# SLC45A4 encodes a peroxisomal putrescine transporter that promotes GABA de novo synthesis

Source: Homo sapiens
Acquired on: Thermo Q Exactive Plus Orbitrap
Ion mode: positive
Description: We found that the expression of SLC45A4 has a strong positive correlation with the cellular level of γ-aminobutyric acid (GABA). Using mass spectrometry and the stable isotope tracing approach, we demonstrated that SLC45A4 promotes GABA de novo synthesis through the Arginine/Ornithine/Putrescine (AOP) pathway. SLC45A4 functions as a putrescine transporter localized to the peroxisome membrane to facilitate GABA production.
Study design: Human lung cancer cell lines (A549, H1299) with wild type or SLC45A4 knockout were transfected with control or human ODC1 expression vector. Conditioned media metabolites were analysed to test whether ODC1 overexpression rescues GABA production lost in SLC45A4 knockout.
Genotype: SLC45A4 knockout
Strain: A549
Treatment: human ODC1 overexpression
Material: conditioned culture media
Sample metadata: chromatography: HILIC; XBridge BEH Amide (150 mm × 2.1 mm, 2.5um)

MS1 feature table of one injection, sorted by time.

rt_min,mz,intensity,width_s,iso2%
2.21,240.181,3.8e4,13,-
2.22,541.333,3.8e4,4,-
2.24,262.982,4.2e4,57,-
2.25,650.396,1.9e5,14,-
2.25,540.330,1.8e5,12,-
2.25,496.304,1.2e5,8,-
2.25,672.911,9.5e4,14,-
2.25,184.057,5.2e4,61,-
2.25,555.890,4.9e4,4,-
2.25,124.024,3.8e4,63,-
2.27,672.409,1.5e5,14,-
2.27,518.317,1.5e5,13,-
2.27,584.858,1.3e5,13,-
2.27,694.422,1.2e5,13,-
2.27,540.832,1.1e5,9,-
2.27,716.435,9.0e4,13,-
2.27,607.373,6.7e4,10,-
2.27,139.018,3.7e4,53,-
2.27,430.265,3.7e4,11,-
2.27,650.897,1.3e5,14,-
2.27,452.278,5.9e4,8,-
2.27,184.046,5.7e4,67,-
2.27,563.346,5.3e4,10,-
2.28,694.924,9.0e4,15,-
2.29,474.291,8.1e4,9,-
2.30,760.462,3.8e4,3,-
2.31,167.093,1.5e5,7,-
2.31,89.054,5.7e4,63,-
2.31,128.954,4.8e4,57,-
2.31,134.060,4.4e4,10,-
2.31,199.073,3.8e4,64,-
2.32,176.139,1.5e5,64,-
2.32,738.448,5.8e4,17,-
2.37,242.053,3.9e4,63,-
2.38,183.161,3.7e4,15,-
2.39,156.088,4.0e4,65,-
2.40,284.126,7.1e4,17,-
2.40,253.109,3.8e4,8,-
2.50,133.983,1.2e5,60,-
2.50,167.082,7.3e4,13,-
